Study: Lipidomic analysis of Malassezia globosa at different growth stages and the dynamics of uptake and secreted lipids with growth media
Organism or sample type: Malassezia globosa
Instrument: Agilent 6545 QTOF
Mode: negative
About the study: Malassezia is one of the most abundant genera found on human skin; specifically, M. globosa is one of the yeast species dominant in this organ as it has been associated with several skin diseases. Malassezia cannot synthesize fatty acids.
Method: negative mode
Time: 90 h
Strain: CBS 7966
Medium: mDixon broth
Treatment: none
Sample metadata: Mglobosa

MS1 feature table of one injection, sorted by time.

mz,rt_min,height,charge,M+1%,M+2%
161.005,17.16,1.0e3,-,-,-
533.316,17.17,1.0e3,-,-,-
216.016,17.17,9.8e2,-,-,-
413.308,17.17,9.8e2,-,-,-
193.011,17.17,9.5e2,-,-,-
457.300,17.18,9.1e2,-,-,-
478.324,17.18,8.8e2,-,-,-
475.309,17.18,9.2e2,-,-,-
177.017,17.20,1.1e3,-,-,-
168.836,17.22,1.1e3,-,-,-
429.285,17.22,1.1e3,-,-,-
428.308,17.22,1.1e3,-,-,-
102.006,17.22,9.4e2,-,-,-
545.336,17.22,8.6e2,-,-,-
462.314,17.23,1.6e3,-,-,-
245.028,17.23,8.9e2,-,-,-
116.025,17.23,8.8e2,-,-,-
231.011,17.24,1.1e3,-,-,-
142.925,17.24,1.0e3,-,-,-
235.023,17.25,1.3e3,-,-,-
200.060,17.26,9.5e2,-,-,-
104.001,17.28,1.6e3,-,-,-
104.021,17.28,1.2e3,-,-,-
193.012,17.28,1.1e3,-,-,-
233.030,17.30,9.9e2,-,-,-
429.285,17.31,1.0e3,-,-,-
558.332,17.31,1.8e3,-,-,-
217.014,17.31,9.0e2,-,-,-
490.314,17.32,1.1e3,-,-,-
102.005,17.32,1.4e3,-,-,-
501.307,17.32,1.2e3,-,-,-
134.895,17.32,1.0e3,-,-,-
173.010,17.32,9.8e2,-,-,-
161.005,17.34,1.0e3,-,-,-
118.997,17.37,1.1e3,-,-,-
263.036,17.38,8.7e2,-,-,-
339.328,17.38,9.7e2,-,-,-
529.464,17.39,1.1e3,-,-,-
557.335,17.39,1.0e3,-,-,-
235.023,17.40,1.3e3,-,-,-
502.324,17.40,1.1e3,-,-,-
147.065,17.41,9.8e2,-,-,-
156.014,17.42,1.5e3,-,-,-
463.319,17.42,9.8e2,-,-,-
529.323,17.43,1.1e3,-,-,-
461.331,17.43,1.0e3,-,-,-
220.028,17.44,1.1e3,-,-,-
109.041,17.44,9.9e2,-,-,-
119.025,17.45,8.7e2,-,-,-
504.322,17.45,9.5e2,-,-,-
231.010,17.46,8.7e2,-,-,-
116.920,17.46,9.2e2,-,-,-
518.321,17.46,9.1e2,-,-,-
1138.269,17.47,8.6e2,1,63,60
193.011,17.48,1.4e3,-,-,-
246.064,17.48,1.1e3,-,-,-
429.285,17.48,1.0e3,-,-,-
158.036,17.48,9.2e2,-,-,-
231.015,17.48,8.8e2,-,-,-
1003.798,17.49,1.3e3,1,64,-
206.014,17.50,1.3e3,-,-,-
561.328,17.51,9.7e2,-,-,-
557.370,17.52,1.1e3,-,-,-
158.976,17.52,9.3e2,-,-,-
200.059,17.53,9.2e2,-,-,-
501.325,17.54,1.2e3,-,-,-
109.040,17.56,9.3e2,-,-,-
219.049,17.56,1.6e3,-,-,-
160.009,17.56,1.0e3,-,-,-
148.008,17.57,1.4e3,-,-,-
218.031,17.57,1.3e3,-,-,-
461.332,17.58,1.4e3,-,-,-
104.001,17.58,1.3e3,-,-,-
429.286,17.58,9.2e2,-,-,-
326.189,17.58,8.9e2,-,-,-
337.206,17.59,1.7e3,-,-,-
1029.814,17.59,1.5e3,-,-,-
313.079,17.60,1.6e3,-,-,-
490.320,17.60,1.3e3,-,-,-
249.021,17.61,1.7e3,-,-,-
429.304,17.61,1.5e3,-,-,-
134.894,17.61,9.2e2,-,-,-
223.029,17.61,1.6e3,-,-,-
1030.817,17.61,1.3e3,-,-,-
119.025,17.62,9.4e2,-,-,-
173.010,17.62,1.2e3,-,-,-
1389.321,17.63,1.5e3,1,109,84
182.989,17.63,1.2e3,-,-,-
247.061,17.63,1.2e3,-,-,-
128.998,17.64,1.6e3,-,-,-
501.324,17.64,9.8e2,-,-,-
202.999,17.65,8.8e2,-,-,-
218.014,17.65,8.8e2,-,-,-
177.016,17.65,1.1e3,-,-,-
255.233,17.66,1.1e3,-,-,-
217.013,17.66,9.0e2,-,-,-
190.019,17.67,1.7e3,-,-,-
247.024,17.67,9.0e2,-,-,-
217.035,17.67,8.6e2,-,-,-
461.330,17.68,1.2e3,-,-,-
637.592,17.69,1.0e3,-,-,-
161.004,17.70,1.1e3,-,-,-
1027.872,17.71,1.2e3,-,-,-
189.022,17.71,9.0e2,-,-,-
443.351,17.72,1.6e3,-,-,-
262.039,17.72,8.7e2,-,-,-
312.173,17.73,1.0e3,-,-,-
607.460,17.73,9.6e2,-,-,-
415.321,17.73,1.6e3,-,-,-
186.007,17.75,1.8e3,-,-,-
825.631,17.75,1.1e3,-,-,-
543.318,17.75,8.8e2,-,-,-
533.316,17.75,8.7e2,-,-,-
231.011,17.75,8.7e2,-,-,-
641.553,17.75,9.6e2,-,-,-
128.001,17.76,1.1e3,-,-,-
116.025,17.76,1.0e3,-,-,-
218.053,17.76,1.2e3,-,-,-
457.300,17.76,9.5e2,-,-,-
453.290,17.76,9.4e2,-,-,-
381.233,17.76,8.9e2,-,-,-
730.621,17.77,1.3e3,-,-,-
1176.783,17.77,1.0e3,-,-,-
185.011,17.77,8.6e2,-,-,-
725.643,17.78,9.1e2,-,-,-
326.188,17.79,1.5e3,-,-,-
247.024,17.79,1.0e3,-,-,-
490.314,17.79,9.1e2,-,-,-
281.249,17.81,8.7e2,-,-,-
186.956,17.82,9.4e2,-,-,-
501.309,17.82,9.7e2,-,-,-
109.041,17.83,9.0e2,-,-,-
248.972,17.83,1.3e3,-,-,-
161.004,17.84,9.8e2,-,-,-
119.026,17.86,9.5e2,-,-,-
529.465,17.86,8.9e2,-,-,-
340.205,17.86,1.0e3,-,-,-
805.985,17.87,9.4e2,-,-,-
118.001,17.87,8.8e2,-,-,-
1304.302,17.88,1.2e3,1,59,-
216.016,17.88,1.1e3,-,-,-
232.012,17.88,1.5e3,-,-,-
129.002,17.89,1.0e3,-,-,-
193.011,17.89,8.8e2,-,-,-
1301.303,17.89,1.4e3,1,106,102
518.318,17.89,9.0e2,-,-,-
472.315,17.90,1.0e3,-,-,-
134.895,17.91,1.4e3,-,-,-
221.024,17.91,1.1e3,-,-,-
247.028,17.92,1.0e3,-,-,-
186.956,17.93,1.6e3,-,-,-
1271.255,17.93,1.2e3,-,-,-
173.009,17.93,1.0e3,-,-,-
172.830,17.93,9.7e2,-,-,-
533.316,17.94,9.2e2,-,-,-
165.041,17.94,1.4e3,-,-,-
172.010,17.94,9.4e2,-,-,-
1272.252,17.95,1.2e3,1,91,-
155.017,17.96,9.3e2,-,-,-
1272.259,17.96,1.4e3,1,79,73
182.988,17.96,9.7e2,-,-,-
248.971,17.98,1.6e3,-,-,-
247.024,17.98,9.2e2,-,-,-
159.022,17.98,9.2e2,-,-,-
220.026,17.99,1.1e3,-,-,-
128.998,17.99,1.9e3,-,-,-
175.873,17.99,1.3e3,-,-,-
490.318,17.99,1.1e3,-,-,-
475.309,17.99,8.8e2,-,-,-
213.015,18.02,8.9e2,-,-,-
461.331,18.03,1.2e3,-,-,-
458.317,18.03,1.0e3,-,-,-
429.304,18.04,1.3e3,-,-,-
247.063,18.04,1.1e3,-,-,-
217.035,18.04,1.2e3,-,-,-
665.553,18.05,1.2e3,-,-,-
248.024,18.06,1.2e3,-,-,-
123.902,18.06,9.1e2,-,-,-
246.027,18.07,1.1e3,-,-,-
174.024,18.08,1.2e3,-,-,-
162.007,18.08,1.1e3,-,-,-
593.132,18.08,8.9e2,-,-,-
478.321,18.09,8.9e2,-,-,-
248.973,18.09,8.6e2,-,-,-
505.318,18.09,1.0e3,-,-,-
145.897,18.10,9.1e2,-,-,-
501.307,18.11,1.1e3,-,-,-
102.005,18.11,1.0e3,-,-,-
460.335,18.11,1.0e3,-,-,-
139.007,18.12,1.9e3,-,-,-
218.929,18.12,1.9e3,-,-,-
248.969,18.12,1.2e3,-,-,-
219.028,18.13,1.6e3,-,-,-
783.546,18.13,1.3e3,1,61,47
105.017,18.13,1.4e3,-,-,-
429.285,18.13,9.8e2,-,-,-
149.004,18.14,1.4e3,-,-,-
173.009,18.14,1.3e3,-,-,-
799.541,18.14,9.5e2,-,-,-
684.549,18.14,8.8e2,-,-,-
782.549,18.14,1.1e3,-,-,-
500.311,18.16,9.0e2,-,-,-
309.175,18.16,1.2e3,-,-,-
729.536,18.17,9.6e2,-,-,-
504.322,18.17,8.7e2,-,-,-
112.007,18.17,1.2e3,-,-,-
220.028,18.18,9.7e2,-,-,-
340.206,18.18,9.1e2,-,-,-
414.328,18.18,8.9e2,-,-,-
112.937,18.18,1.0e3,-,-,-
205.052,18.18,9.5e2,-,-,-
247.023,18.19,9.7e2,-,-,-
251.017,18.19,9.2e2,-,-,-
428.306,18.19,9.1e2,-,-,-
179.015,18.19,9.6e2,-,-,-
145.049,18.21,1.6e3,-,-,-
172.829,18.22,1.0e3,-,-,-
248.972,18.23,1.4e3,-,-,-
472.314,18.23,1.2e3,-,-,-
189.022,18.23,9.9e2,-,-,-
533.319,18.24,1.1e3,-,-,-
234.026,18.26,1.4e3,-,-,-
217.013,18.26,8.8e2,-,-,-
129.004,18.27,1.3e3,-,-,-
192.015,18.27,1.1e3,-,-,-
1013.881,18.27,9.4e2,-,-,-
119.025,18.27,8.6e2,-,-,-
559.329,18.28,1.8e3,-,-,-
474.312,18.28,1.2e3,-,-,-
176.005,18.28,8.6e2,-,-,-
335.013,18.28,1.2e3,-,-,-
218.052,18.28,8.9e2,-,-,-
501.325,18.29,9.6e2,-,-,-
532.321,18.30,1.6e3,-,-,-
129.021,18.31,2.0e3,-,-,-
168.836,18.31,9.7e2,-,-,-
247.061,18.33,1.3e3,-,-,-
462.314,18.34,1.5e3,-,-,-
429.284,18.34,9.5e2,-,-,-
247.026,18.34,8.9e2,-,-,-
490.314,18.35,1.2e3,-,-,-
116.928,18.36,1.8e3,-,-,-
340.205,18.36,1.1e3,-,-,-
132.868,18.37,1.0e3,-,-,-
501.323,18.37,9.3e2,-,-,-
504.322,18.37,1.0e3,-,-,-
218.014,18.37,9.4e2,-,-,-
173.010,18.38,9.6e2,-,-,-
176.005,18.38,9.3e2,-,-,-
191.015,18.38,1.8e3,-,-,-
560.332,18.39,9.3e2,-,-,-
443.318,18.39,9.0e2,-,-,-
248.025,18.40,1.6e3,-,-,-
248.969,18.41,1.2e3,-,-,-
189.023,18.41,1.2e3,-,-,-
201.056,18.42,9.9e2,-,-,-
128.999,18.42,9.9e2,-,-,-
505.320,18.43,9.3e2,-,-,-
503.321,18.44,1.3e3,-,-,-
309.175,18.44,9.5e2,-,-,-
216.016,18.44,1.1e3,-,-,-
490.318,18.45,1.2e3,-,-,-
193.011,18.45,1.2e3,-,-,-
149.008,18.45,1.1e3,-,-,-
166.042,18.45,8.6e2,-,-,-
170.833,18.46,1.4e3,-,-,-
172.830,18.46,1.3e3,-,-,-
501.306,18.47,9.9e2,-,-,-
666.607,18.47,9.2e2,-,-,-
1463.339,18.47,1.3e3,1,117,-
1466.338,18.48,1.4e3,1,67,-
475.308,18.48,8.8e2,-,-,-
240.062,18.49,1.1e3,-,-,-
1465.337,18.49,1.6e3,-,-,-
429.304,18.50,1.8e3,-,-,-
186.957,18.51,1.0e3,-,-,-
161.004,18.53,1.1e3,-,-,-
246.065,18.54,1.0e3,-,-,-
500.309,18.56,1.0e3,-,-,-
248.969,18.56,1.0e3,-,-,-
200.059,18.57,1.2e3,-,-,-
490.318,18.57,1.1e3,-,-,-
505.318,18.57,9.5e2,-,-,-
118.001,18.57,9.6e2,-,-,-
501.308,18.58,9.2e2,-,-,-
218.053,18.58,1.3e3,-,-,-
502.323,18.58,1.3e3,-,-,-
182.989,18.59,9.8e2,-,-,-
518.321,18.60,9.4e2,-,-,-
217.013,18.60,8.6e2,-,-,-
461.331,18.61,1.3e3,-,-,-
116.026,18.61,8.6e2,-,-,-
142.925,18.63,9.8e2,-,-,-
248.025,18.64,1.1e3,-,-,-
221.009,18.64,1.2e3,-,-,-
501.307,18.64,8.8e2,-,-,-
501.327,18.64,8.7e2,-,-,-
206.014,18.65,1.8e3,-,-,-
148.008,18.65,1.4e3,-,-,-
149.004,18.65,1.4e3,-,-,-
475.307,18.66,1.2e3,-,-,-
158.976,18.66,1.0e3,-,-,-
246.027,18.66,9.4e2,-,-,-
104.001,18.67,1.5e3,-,-,-
207.011,18.67,1.3e3,-,-,-
460.333,18.67,1.0e3,-,-,-
443.320,18.67,9.5e2,-,-,-
192.015,18.68,8.8e2,-,-,-
175.874,18.70,1.2e3,-,-,-
168.836,18.70,8.8e2,-,-,-
177.000,18.70,1.0e3,-,-,-
119.025,18.71,9.4e2,-,-,-
251.018,18.71,9.2e2,-,-,-
247.025,18.71,9.8e2,-,-,-
193.011,18.71,9.5e2,-,-,-
309.177,18.72,9.8e2,-,-,-
297.154,18.73,1.3e3,-,-,-
462.333,18.73,9.4e2,-,-,-
445.318,18.74,1.9e3,-,-,-
128.002,18.74,9.8e2,-,-,-
883.741,18.74,1.7e3,1,59,-
257.937,18.74,1.0e3,-,-,-
858.730,18.77,1.4e3,-,-,-
543.316,18.77,9.0e2,-,-,-
825.630,18.78,1.0e3,1,73,-
415.316,18.79,1.1e3,-,-,-
501.308,18.79,9.3e2,-,-,-
186.007,18.79,1.6e3,-,-,-
1375.321,18.79,1.4e3,1,120,-
160.009,18.80,9.8e2,-,-,-
202.998,18.80,8.8e2,-,-,-
747.622,18.81,1.0e3,-,-,-
128.998,18.82,1.5e3,-,-,-
725.644,18.82,1.2e3,-,-,-
149.005,18.84,8.7e2,-,-,-
313.218,18.84,9.7e2,-,-,-
297.048,18.85,8.9e2,-,-,-
339.328,18.86,9.3e2,-,-,-
326.189,18.86,1.5e3,-,-,-
1345.273,18.87,1.5e3,1,96,96
1231.279,18.88,8.8e2,1,118,106
235.022,18.88,1.1e3,-,-,-
1348.274,18.88,1.0e3,-,-,-
415.321,18.89,2.0e3,-,-,-
172.009,18.89,9.2e2,-,-,-
561.327,18.90,8.8e2,-,-,-
149.004,18.90,1.2e3,-,-,-
713.623,18.90,1.0e3,-,-,-
429.286,18.93,9.5e2,-,-,-
533.315,18.95,1.1e3,-,-,-
1013.880,18.95,1.1e3,-,-,-
312.172,18.95,8.7e2,-,-,-
501.307,18.95,8.7e2,-,-,-
118.001,18.95,9.0e2,-,-,-
119.025,18.95,8.9e2,-,-,-
490.316,18.98,1.2e3,1,45,-
284.268,18.99,1.4e3,-,-,-
174.023,18.99,8.8e2,-,-,-
247.062,19.00,9.6e2,-,-,-
487.354,19.00,1.7e3,-,-,-
501.314,19.00,1.1e3,-,-,-
755.535,19.00,8.8e2,-,-,-
217.013,19.01,9.2e2,-,-,-
458.319,19.01,8.9e2,-,-,-
109.041,19.01,9.3e2,-,-,-
218.032,19.02,1.3e3,-,-,-
216.016,19.03,1.0e3,-,-,-
246.027,19.03,9.2e2,-,-,-
220.027,19.04,1.1e3,-,-,-
233.030,19.05,1.1e3,-,-,-
248.024,19.05,8.6e2,-,-,-
337.207,19.05,2.0e3,-,-,-
501.324,19.05,1.1e3,-,-,-
1219.136,19.06,9.0e2,1,69,51
118.996,19.08,1.7e3,-,-,-
163.003,19.08,1.6e3,-,-,-
192.015,19.09,8.9e2,-,-,-
175.022,19.10,1.1e3,-,-,-
148.007,19.11,1.2e3,-,-,-
249.021,19.12,1.1e3,-,-,-
173.009,19.13,9.5e2,-,-,-
680.623,19.14,1.6e3,1,66,-
982.991,19.15,1.6e3,-,-,-
461.331,19.15,1.2e3,1,43,-
118.000,19.16,9.3e2,-,-,-
109.041,19.16,8.8e2,-,-,-
189.022,19.17,1.0e3,-,-,-
148.007,19.17,8.9e2,-,-,-
145.049,19.18,1.2e3,-,-,-
1311.129,19.19,1.3e3,1,61,-
201.022,19.21,1.4e3,-,-,-
234.026,19.21,1.2e3,-,-,-
249.020,19.21,1.0e3,-,-,-
1310.127,19.21,1.2e3,-,-,-
170.833,19.23,1.4e3,-,-,-
116.928,19.23,1.4e3,-,-,-
558.331,19.23,1.3e3,-,-,-
149.008,19.23,8.7e2,-,-,-
1539.354,19.23,1.3e3,-,-,-
453.292,19.23,1.2e3,-,-,-
